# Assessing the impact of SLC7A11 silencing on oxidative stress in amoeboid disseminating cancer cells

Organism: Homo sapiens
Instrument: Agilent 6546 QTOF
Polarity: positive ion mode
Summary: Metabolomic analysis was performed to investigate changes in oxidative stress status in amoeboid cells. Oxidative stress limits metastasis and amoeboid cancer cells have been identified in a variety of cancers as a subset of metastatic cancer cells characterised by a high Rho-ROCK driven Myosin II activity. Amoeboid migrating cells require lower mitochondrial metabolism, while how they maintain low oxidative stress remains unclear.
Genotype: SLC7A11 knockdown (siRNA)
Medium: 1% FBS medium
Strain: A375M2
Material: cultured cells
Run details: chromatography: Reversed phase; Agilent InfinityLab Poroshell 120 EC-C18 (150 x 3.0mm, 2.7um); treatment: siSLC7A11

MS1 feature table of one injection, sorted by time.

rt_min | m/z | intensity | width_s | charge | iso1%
6.91 | 453.170 | 8.8e3 | 5 | - | -
6.91 | 542.001 | 8.4e3 | 5 | - | -
6.91 | 212.054 | 8.1e3 | 5 | - | -
6.91 | 276.070 | 7.2e3 | 4 | - | -
6.91 | 258.060 | 6.7e3 | 4 | - | -
6.91 | 557.966 | 6.7e3 | 6 | - | -
6.91 | 272.134 | 6.4e3 | 18 | - | -
6.91 | 102.054 | 6.2e3 | 8 | - | -
6.91 | 711.948 | 5.6e3 | 4 | - | -
6.91 | 733.930 | 4.7e3 | 5 | - | -
6.91 | 573.933 | 4.5e3 | 6 | - | -
6.92 | 144.065 | 7.9e3 | 18 | - | -
6.92 | 370.102 | 5.1e3 | 15 | - | -
6.92 | 457.187 | 4.6e3 | 12 | - | -
6.94 | 305.096 | 1.3e4 | 4 | - | -
6.94 | 105.044 | 1.2e4 | 5 | - | -
6.94 | 148.059 | 9.6e3 | 5 | - | -
6.94 | 519.007 | 4.9e3 | 6 | - | -
6.96 | 121.064 | 2.1e4 | 5 | - | -
6.96 | 367.993 | 1.6e4 | 18 | 1 | 13
6.96 | 204.062 | 1.5e4 | 5 | - | -
6.96 | 107.049 | 1.4e4 | 5 | - | -
6.96 | 395.990 | 1.1e4 | 5 | - | -
6.96 | 118.065 | 1.1e4 | 6 | - | -
6.96 | 137.059 | 1.0e4 | 5 | - | -
6.96 | 103.053 | 9.6e3 | 5 | - | -
6.96 | 352.015 | 6.0e3 | 15 | - | -
6.96 | 417.972 | 5.2e3 | 4 | - | -
6.96 | 117.056 | 5.0e3 | 5 | - | -
6.96 | 170.048 | 4.9e3 | 15 | - | -
6.97 | 216.053 | 1.3e4 | 9 | - | -
6.97 | 268.101 | 1.2e4 | 5 | - | -
6.97 | 154.083 | 8.3e3 | 9 | - | -
6.97 | 396.886 | 8.2e3 | 15 | - | -
6.97 | 330.034 | 7.2e3 | 10 | - | -
6.97 | 440.860 | 6.4e3 | 129 | - | -
6.97 | 383.959 | 6.4e3 | 14 | - | -
6.97 | 543.955 | 5.7e3 | 11 | - | -
6.99 | 176.065 | 1.0e4 | 16 | - | -
6.99 | 308.064 | 4.9e3 | 13 | - | -
7.01 | 343.232 | 8.4e3 | 5 | - | -
7.01 | 389.974 | 6.8e3 | 17 | - | -
7.02 | 486.032 | 1.2e4 | 6 | - | -
7.02 | 316.087 | 1.1e4 | 6 | - | -
7.02 | 110.059 | 1.1e4 | 7 | - | -
7.02 | 193.096 | 1.1e4 | 23 | - | -
7.02 | 143.081 | 9.3e3 | 9 | - | -
7.02 | 310.078 | 7.7e3 | 7 | - | -
7.02 | 508.009 | 7.7e3 | 12 | - | -
7.02 | 277.078 | 7.0e3 | 6 | - | -
7.02 | 127.058 | 5.4e3 | 17 | - | -
7.02 | 213.085 | 5.1e3 | 25 | - | -
7.02 | 276.094 | 4.6e3 | 5 | - | -
7.04 | 181.105 | 4.6e3 | 5 | - | -
7.06 | 200.075 | 5.1e3 | 21 | - | -
7.06 | 257.123 | 5.0e3 | 9 | - | -
7.07 | 109.004 | 1.7e4 | 9 | - | -
7.07 | 182.057 | 1.0e4 | 6 | - | -
7.07 | 316.112 | 5.5e3 | 12 | - | -
7.07 | 152.056 | 5.1e3 | 13 | - | -
7.09 | 418.868 | 6.2e3 | 4 | - | -
7.11 | 110.071 | 1.5e4 | 7 | - | -
7.11 | 465.316 | 1.4e4 | 6 | 1 | 27
7.11 | 109.063 | 1.4e4 | 6 | - | -
7.11 | 194.117 | 6.7e3 | 7 | - | -
7.11 | 162.065 | 5.8e3 | 5 | - | -
7.11 | 298.096 | 4.8e3 | 7 | - | -
7.11 | 280.096 | 4.8e3 | 22 | - | -
7.11 | 786.766 | 4.5e3 | 31 | - | -
7.12 | 328.196 | 7.2e3 | 8 | - | -
7.12 | 135.043 | 7.0e3 | 5 | - | -
7.12 | 303.105 | 6.4e3 | 7 | - | -
7.14 | 249.134 | 9.4e3 | 8 | - | -
7.14 | 183.112 | 7.7e3 | 25 | - | -
7.14 | 159.064 | 5.4e3 | 14 | - | -
7.16 | 311.152 | 8.9e3 | 7 | - | -
7.16 | 459.021 | 8.7e3 | 19 | - | -
7.17 | 289.077 | 7.5e3 | 20 | - | -
7.17 | 157.096 | 5.5e3 | 16 | - | -
7.17 | 280.090 | 4.7e3 | 6 | - | -
7.19 | 171.112 | 2.1e4 | 15 | 1 | 12
7.21 | 396.895 | 1.1e4 | 53 | - | -
7.21 | 198.962 | 5.7e3 | 91 | - | -
7.21 | 256.164 | 5.4e3 | 7 | - | -
7.21 | 634.984 | 4.6e3 | 13 | - | -
7.24 | 213.122 | 2.0e4 | 10 | - | -
7.24 | 196.124 | 2.0e4 | 20 | - | -
7.24 | 169.133 | 1.0e4 | 11 | - | -
7.26 | 285.081 | 1.6e4 | 9 | 1 | 21
7.26 | 142.085 | 1.4e4 | 13 | - | -
7.26 | 455.027 | 1.2e4 | 18 | 1 | 18
7.26 | 153.101 | 9.9e3 | 11 | - | -
7.26 | 317.070 | 8.3e3 | 8 | - | -
7.26 | 662.979 | 6.8e3 | 8 | - | -
7.26 | 471.040 | 4.6e3 | 7 | - | -
7.27 | 156.065 | 2.2e4 | 8 | - | -
7.27 | 487.017 | 1.8e4 | 8 | 1 | 17
7.27 | 279.072 | 1.3e4 | 10 | - | -
7.27 | 311.053 | 9.1e3 | 7 | - | -
7.27 | 239.101 | 8.4e3 | 34 | - | -
7.27 | 508.997 | 7.6e3 | 9 | - | -
7.27 | 227.136 | 5.4e3 | 7 | - | -
7.29 | 295.138 | 2.3e4 | 6 | 1 | 19
7.29 | 295.125 | 1.4e4 | 8 | 1 | 21
7.29 | 477.008 | 6.2e3 | 17 | - | -
7.31 | 318.964 | 8.0e3 | 19 | - | -
7.31 | 186.075 | 7.0e3 | 8 | - | -
7.32 | 262.164 | 8.2e3 | 15 | - | -
7.36 | 454.180 | 7.1e3 | 7 | 1 | 39
7.37 | 194.102 | 5.3e3 | 10 | - | -
7.39 | 194.103 | 5.0e3 | 12 | - | -
7.39 | 289.081 | 4.6e3 | 6 | - | -
7.41 | 291.037 | 1.7e4 | 9 | 1 | 14
7.41 | 197.989 | 8.6e3 | 9 | - | -
7.41 | 160.042 | 5.1e3 | 8 | - | -
7.41 | 166.046 | 4.6e3 | 25 | - | -
7.42 | 285.020 | 1.7e4 | 7 | - | -
7.42 | 482.964 | 1.2e4 | 9 | 1 | 16
7.42 | 636.946 | 9.7e3 | 8 | - | -
7.42 | 122.026 | 9.2e3 | 7 | - | -
7.42 | 662.979 | 7.5e3 | 8 | - | -
7.42 | 658.927 | 6.1e3 | 10 | - | -
7.42 | 271.052 | 5.7e3 | 7 | - | -
7.42 | 707.050 | 5.7e3 | 4 | - | -
7.42 | 229.063 | 5.5e3 | 9 | - | -
7.42 | 498.930 | 5.4e3 | 16 | - | -
7.42 | 156.011 | 5.1e3 | 6 | - | -
7.42 | 445.006 | 4.6e3 | 6 | - | -
7.44 | 487.016 | 2.2e4 | 7 | 1 | 14
7.44 | 156.065 | 2.2e4 | 7 | - | -
7.44 | 186.057 | 1.1e4 | 6 | - | -
7.44 | 296.121 | 6.0e3 | 6 | - | -
7.44 | 471.039 | 5.7e3 | 6 | - | -
7.44 | 103.021 | 5.0e3 | 6 | - | -
7.44 | 195.098 | 4.9e3 | 18 | - | -
7.44 | 531.085 | 4.7e3 | 5 | - | -
7.44 | 557.120 | 4.5e3 | 4 | - | -
7.46 | 497.165 | 2.2e4 | 5 | 1 | 31
7.46 | 311.054 | 1.1e4 | 6 | 1 | 19
7.46 | 374.915 | 1.1e4 | 145 | - | -
7.46 | 317.071 | 9.5e3 | 6 | - | -
7.46 | 143.081 | 9.0e3 | 23 | - | -
7.46 | 508.997 | 8.0e3 | 6 | - | -
7.46 | 330.127 | 5.8e3 | 13 | - | -
7.46 | 524.963 | 5.2e3 | 7 | - | -
7.46 | 684.958 | 4.8e3 | 7 | - | -
7.46 | 493.034 | 4.6e3 | 6 | - | -
7.47 | 110.059 | 1.3e4 | 9 | - | -
7.47 | 322.135 | 5.0e3 | 5 | - | -
7.51 | 273.029 | 1.5e4 | 20 | - | -
7.51 | 122.080 | 4.8e3 | 14 | - | -
7.52 | 253.114 | 1.6e4 | 8 | 1 | 15
7.52 | 642.736 | 4.5e3 | 48 | - | -
7.54 | 160.075 | 9.7e3 | 8 | - | -
7.54 | 127.072 | 6.1e3 | 34 | - | -
7.54 | 112.022 | 4.5e3 | 19 | - | -
7.56 | 448.983 | 1.2e4 | 10 | 1 | 17
7.56 | 469.139 | 5.0e3 | 8 | - | -
7.56 | 470.965 | 4.7e3 | 9 | - | -
7.57 | 206.047 | 1.0e4 | 8 | - | -
7.57 | 153.995 | 6.5e3 | 10 | - | -
7.57 | 319.026 | 6.0e3 | 9 | - | -
7.57 | 200.138 | 5.4e3 | 6 | - | -
7.57 | 255.943 | 5.0e3 | 41 | - | -
7.59 | 122.096 | 1.9e4 | 8 | 1 | 10
7.59 | 252.143 | 6.0e3 | 42 | - | -
7.59 | 307.098 | 5.3e3 | 6 | - | -
7.59 | 243.133 | 5.2e3 | 6 | - | -
7.61 | 199.107 | 5.5e3 | 8 | - | -
7.62 | 200.091 | 1.5e4 | 6 | - | -
7.62 | 227.137 | 1.2e4 | 5 | - | -
7.62 | 273.143 | 1.1e4 | 6 | 1 | 27
7.62 | 744.209 | 6.1e3 | 13 | 1 | 37
7.64 | 110.008 | 7.5e3 | 65 | - | -
7.64 | 169.096 | 7.0e3 | 20 | - | -
7.66 | 298.869 | 1.5e4 | 160 | - | -
7.66 | 176.979 | 7.0e3 | 68 | - | -
7.67 | 146.972 | 9.1e3 | 7 | - | -
7.67 | 304.885 | 6.1e3 | 25 | - | -
7.67 | 397.206 | 5.5e3 | 10 | - | -
7.69 | 109.942 | 9.4e3 | 48 | - | -
7.69 | 136.930 | 9.2e3 | 25 | - | -
7.69 | 610.805 | 7.7e3 | 41 | - | -
7.69 | 104.950 | 4.8e3 | 10 | - | -
7.71 | 239.966 | 1.3e4 | 183 | - | -
7.71 | 218.053 | 8.0e3 | 5 | - | -
7.71 | 414.840 | 6.4e3 | 52 | - | -
7.71 | 233.891 | 5.7e3 | 12 | - | -
7.72 | 214.927 | 1.8e4 | 63 | - | -
7.72 | 440.860 | 5.2e3 | 35 | - | -
7.72 | 206.928 | 5.0e3 | 12 | - | -
7.72 | 224.885 | 4.5e3 | 15 | - | -
7.76 | 477.008 | 6.0e3 | 13 | - | -
7.76 | 824.714 | 4.7e3 | 37 | - | -
7.77 | 626.778 | 4.5e3 | 10 | - | -
7.79 | 198.072 | 4.7e3 | 9 | - | -
7.81 | 325.186 | 6.2e3 | 10 | 1 | 26
7.81 | 236.909 | 5.2e3 | 60 | - | -
7.82 | 186.075 | 4.5e3 | 11 | - | -
7.84 | 279.068 | 5.0e3 | 9 | - | -
7.86 | 285.081 | 1.4e4 | 11 | 1 | 15
7.86 | 167.081 | 1.3e4 | 12 | 1 | 12
7.86 | 210.049 | 1.2e4 | 13 | 1 | 21
7.86 | 364.017 | 8.6e3 | 4 | - | -
7.86 | 417.943 | 7.0e3 | 12 | - | -
7.86 | 101.038 | 6.9e3 | 12 | - | -
7.86 | 503.208 | 6.8e3 | 6 | 1 | 29
7.86 | 266.112 | 6.3e3 | 10 | - | -
7.86 | 577.940 | 6.0e3 | 11 | - | -
7.86 | 148.075 | 5.4e3 | 11 | - | -
7.86 | 555.957 | 4.9e3 | 10 | - | -
7.86 | 144.064 | 4.5e3 | 17 | - | -
7.86 | 764.791 | 4.5e3 | 28 | - | -
7.87 | 142.086 | 2.1e4 | 11 | - | -
7.87 | 455.027 | 1.6e4 | 12 | 1 | 15
7.87 | 188.067 | 1.5e4 | 10 | 1 | 15
7.87 | 169.133 | 1.3e4 | 11 | - | -
7.87 | 401.977 | 1.3e4 | 12 | - | -
7.87 | 109.004 | 7.4e3 | 6 | - | -
7.87 | 423.959 | 6.6e3 | 11 | - | -
7.87 | 307.099 | 5.1e3 | 8 | - | -
7.89 | 165.030 | 9.8e3 | 12 | - | -
7.89 | 243.169 | 5.3e3 | 12 | - | -
7.89 | 594.839 | 4.8e3 | 27 | - | -
7.91 | 485.356 | 1.1e4 | 6 | 1 | 30
7.91 | 396.895 | 7.9e3 | 27 | - | -
7.91 | 200.091 | 4.8e3 | 10 | - | -
7.91 | 273.143 | 4.6e3 | 11 | - | -
7.92 | 468.279 | 8.8e3 | 6 | - | -
7.92 | 449.222 | 5.8e3 | 9 | - | -
7.92 | 465.163 | 4.7e3 | 7 | - | -
7.94 | 376.128 | 1.0e4 | 7 | - | -
7.94 | 313.222 | 4.5e3 | 5 | - | -
7.96 | 578.363 | 1.9e4 | 6 | 1 | 40
7.96 | 261.089 | 9.6e3 | 12 | - | -
7.96 | 100.075 | 7.8e3 | 9 | - | -
7.96 | 245.184 | 7.3e3 | 6 | - | -
7.96 | 234.060 | 5.5e3 | 6 | - | -
7.96 | 104.049 | 5.4e3 | 11 | - | -
7.97 | 106.047 | 1.3e4 | 12 | - | -
7.97 | 423.142 | 6.6e3 | 5 | - | -
7.97 | 117.057 | 5.4e3 | 11 | - | -
7.97 | 120.210 | 5.1e3 | 5 | - | -
7.99 | 456.008 | 1.9e4 | 8 | 1 | 16
7.99 | 477.173 | 1.2e4 | 8 | 1 | 16
7.99 | 609.990 | 1.2e4 | 9 | 1 | 17
7.99 | 631.970 | 9.6e3 | 7 | - | -
7.99 | 418.051 | 9.6e3 | 9 | 1 | 27
7.99 | 256.153 | 9.2e3 | 6 | - | -
7.99 | 295.125 | 7.8e3 | 11 | 1 | 32
7.99 | 647.936 | 7.5e3 | 7 | - | -
7.99 | 224.088 | 7.3e3 | 6 | - | -
7.99 | 277.095 | 5.9e3 | 11 | - | -
7.99 | 483.190 | 5.6e3 | 5 | - | -
7.99 | 160.096 | 5.1e3 | 12 | - | -
7.99 | 116.033 | 4.9e3 | 16 | - | -
7.99 | 244.113 | 4.9e3 | 9 | - | -
8.01 | 258.073 | 1.6e4 | 11 | - | -
8.01 | 128.001 | 1.1e4 | 9 | - | -
8.01 | 471.974 | 9.7e3 | 9 | - | -
8.01 | 440.042 | 7.8e3 | 7 | - | -
8.01 | 653.952 | 6.4e3 | 8 | - | -
8.01 | 477.989 | 5.5e3 | 8 | - | -
8.01 | 462.024 | 4.5e3 | 7 | - | -
8.02 | 174.148 | 1.3e4 | 9 | - | -
8.02 | 357.975 | 9.4e3 | 13 | - | -
8.02 | 343.985 | 6.5e3 | 13 | - | -
8.06 | 113.070 | 1.6e4 | 5 | - | -
8.06 | 465.126 | 7.1e3 | 6 | - | -
8.06 | 114.091 | 6.8e3 | 6 | - | -
8.06 | 101.071 | 6.6e3 | 5 | - | -
8.06 | 490.157 | 5.8e3 | 14 | - | -
8.06 | 181.096 | 4.9e3 | 5 | - | -
8.06 | 420.039 | 4.5e3 | 8 | - | -
8.06 | 277.124 | 4.5e3 | 9 | - | -
8.07 | 140.106 | 1.7e4 | 5 | - | -
8.07 | 143.081 | 1.6e4 | 5 | - | -
8.07 | 110.059 | 1.0e4 | 9 | - | -
8.07 | 231.082 | 8.5e3 | 5 | - | -
8.07 | 521.332 | 7.0e3 | 9 | - | -
8.07 | 243.182 | 4.5e3 | 7 | - | -
8.09 | 631.072 | 1.8e4 | 20 | - | -
8.09 | 653.062 | 1.4e4 | 4 | - | -
8.09 | 669.026 | 1.2e4 | 9 | - | -
8.09 | 690.192 | 1.1e4 | 4 | - | -
8.09 | 496.165 | 8.4e3 | 10 | - | -
8.09 | 807.041 | 6.9e3 | 7 | - | -
8.11 | 213.535 | 1.1e4 | 19 | - | -
8.12 | 269.055 | 1.1e4 | 13 | - | -
8.12 | 1043.229 | 8.5e3 | 16 | - | -
8.12 | 326.076 | 7.2e3 | 19 | - | -
8.12 | 295.073 | 7.2e3 | 14 | - | -
8.12 | 108.044 | 6.2e3 | 17 | - | -
8.12 | 1514.959 | 4.8e3 | 13 | - | -
8.14 | 1080.177 | 1.2e4 | 18 | - | -
8.14 | 142.031 | 1.1e4 | 17 | - | -
8.14 | 906.215 | 1.1e4 | 17 | - | -
8.14 | 891.251 | 9.7e3 | 17 | - | -
8.14 | 295.127 | 8.7e3 | 11 | - | -
8.14 | 259.037 | 7.9e3 | 7 | - | -
8.14 | 1082.177 | 6.8e3 | 17 | 1 | 58
8.14 | 434.072 | 4.6e3 | 15 | - | -
8.16 | 302.195 | 1.3e4 | 7 | 1 | 28
8.16 | 102.091 | 1.1e4 | 10 | - | -
8.16 | 474.093 | 8.2e3 | 8 | - | -
8.16 | 410.097 | 8.1e3 | 19 | - | -
8.16 | 632.073 | 6.3e3 | 19 | - | -
8.16 | 342.041 | 5.5e3 | 18 | - | -
8.16 | 250.151 | 5.0e3 | 5 | - | -
8.16 | 141.101 | 4.9e3 | 10 | - | -
8.16 | 377.118 | 4.9e3 | 12 | - | -
8.16 | 123.116 | 4.6e3 | 9 | - | -
8.17 | 195.112 | 2.0e4 | 17 | - | -
8.17 | 465.316 | 1.9e4 | 6 | 1 | 26
8.17 | 909.226 | 1.0e4 | 18 | 1 | 40
8.17 | 199.070 | 9.3e3 | 12 | - | -
8.17 | 1085.191 | 8.8e3 | 9 | 1 | 44
8.17 | 561.195 | 8.1e3 | 6 | - | -
8.17 | 601.331 | 7.2e3 | 7 | - | -
8.17 | 471.203 | 7.2e3 | 5 | - | -
8.17 | 398.097 | 6.5e3 | 18 | - | -
8.17 | 1066.208 | 6.3e3 | 16 | - | -
8.17 | 1102.154 | 4.7e3 | 17 | 1 | 71
8.19 | 459.124 | 1.4e4 | 19 | - | -
8.19 | 537.183 | 1.2e4 | 7 | 1 | 36
8.19 | 144.065 | 1.1e4 | 5 | - | -
8.19 | 364.115 | 7.6e3 | 11 | - | -
8.19 | 892.244 | 4.8e3 | 15 | - | -
8.21 | 376.115 | 2.2e4 | 13 | - | -
8.21 | 1042.231 | 1.6e4 | 17 | - | -
8.21 | 433.461 | 8.6e3 | 15 | 3 | 41
8.21 | 231.042 | 7.3e3 | 16 | - | -
8.21 | 598.191 | 6.5e3 | 14 | - | -
8.21 | 433.509 | 6.0e3 | 15 | - | -
8.21 | 1511.325 | 5.9e3 | 6 | - | -
8.21 | 213.068 | 5.4e3 | 16 | - | -
8.21 | 1338.344 | 4.7e3 | 14 | 1 | 81
8.22 | 230.047 | 2.2e4 | 15 | - | -
8.22 | 373.108 | 1.5e4 | 16 | - | -
8.22 | 128.033 | 1.3e4 | 15 | - | -
8.22 | 259.073 | 1.2e4 | 16 | - | -
8.22 | 129.065 | 1.1e4 | 12 | - | -
8.22 | 202.081 | 1.1e4 | 18 | - | -
8.22 | 1335.340 | 1.0e4 | 15 | 1 | 66
8.22 | 433.434 | 9.6e3 | 15 | 3 | 44
8.22 | 1300.413 | 8.9e3 | 10 | - | -
8.22 | 1511.302 | 8.7e3 | 16 | - | -
8.22 | 1297.895 | 7.9e3 | 5 | 1 | 102
8.22 | 187.052 | 7.3e3 | 15 | - | -
8.22 | 247.073 | 7.0e3 | 18 | - | -
8.22 | 112.021 | 6.6e3 | 15 | - | -
8.22 | 1387.368 | 6.5e3 | 7 | 1 | 70
8.22 | 156.010 | 6.3e3 | 17 | - | -
8.22 | 1513.955 | 6.1e3 | 9 | - | -
8.22 | 129.995 | 6.0e3 | 15 | - | -
8.22 | 433.633 | 5.5e3 | 11 | 3 | 58
8.22 | 130.031 | 5.4e3 | 14 | - | -
8.22 | 1385.876 | 5.3e3 | 8 | 2 | 121
8.22 | 136.039 | 5.0e3 | 16 | - | -
8.22 | 114.036 | 4.9e3 | 14 | - | -
8.22 | 257.075 | 4.9e3 | 16 | - | -
8.22 | 433.662 | 4.8e3 | 14 | - | -
8.22 | 162.021 | 4.7e3 | 16 | - | -
8.22 | 179.047 | 4.5e3 | 16 | - | -
8.24 | 130.049 | 2.3e4 | 16 | - | -
8.24 | 433.382 | 1.9e4 | 16 | - | -
8.24 | 313.083 | 1.7e4 | 17 | - | -
8.24 | 1473.357 | 1.7e4 | 15 | 1 | 62
8.24 | 258.089 | 1.7e4 | 16 | - | -
8.24 | 160.042 | 1.5e4 | 17 | - | -
8.24 | 239.084 | 1.2e4 | 15 | - | -
8.24 | 433.409 | 1.1e4 | 16 | 3 | 46
8.24 | 233.058 | 1.1e4 | 15 | - | -
8.24 | 1319.372 | 9.4e3 | 15 | 1 | 70
8.24 | 433.484 | 8.0e3 | 14 | 2 | 45
8.24 | 1515.458 | 7.7e3 | 6 | 1 | 80
8.24 | 114.000 | 6.8e3 | 16 | - | -
8.24 | 1515.960 | 6.6e3 | 4 | 2 | 93
8.24 | 433.535 | 6.1e3 | 14 | 2 | 67
8.24 | 183.058 | 6.0e3 | 8 | - | -
8.24 | 1496.334 | 5.8e3 | 16 | - | -
8.24 | 102.054 | 5.6e3 | 17 | - | -
8.24 | 1386.868 | 5.6e3 | 13 | 2 | 89
8.24 | 145.060 | 5.1e3 | 15 | - | -
8.24 | 433.562 | 4.8e3 | 15 | 3 | 88
8.26 | 1044.231 | 1.1e4 | 16 | 1 | 36
8.26 | 866.325 | 1.1e4 | 9 | - | -
8.26 | 1495.335 | 6.9e3 | 16 | 1 | 65
8.26 | 433.586 | 6.7e3 | 11 | - | -
8.26 | 116.070 | 5.5e3 | 9 | - | -
8.26 | 433.616 | 5.5e3 | 14 | 3 | 88
8.26 | 907.217 | 5.4e3 | 15 | - | -
8.26 | 361.114 | 5.4e3 | 14 | - | -
8.26 | 433.067 | 5.3e3 | 9 | - | -
8.26 | 1514.472 | 4.6e3 | 12 | - | -
8.27 | 648.049 | 2.0e4 | 20 | - | -
8.27 | 197.988 | 1.4e4 | 19 | - | -
8.27 | 441.329 | 1.1e4 | 6 | - | -
8.27 | 1512.303 | 5.7e3 | 15 | 1 | 74
8.27 | 433.572 | 4.8e3 | 17 | - | -
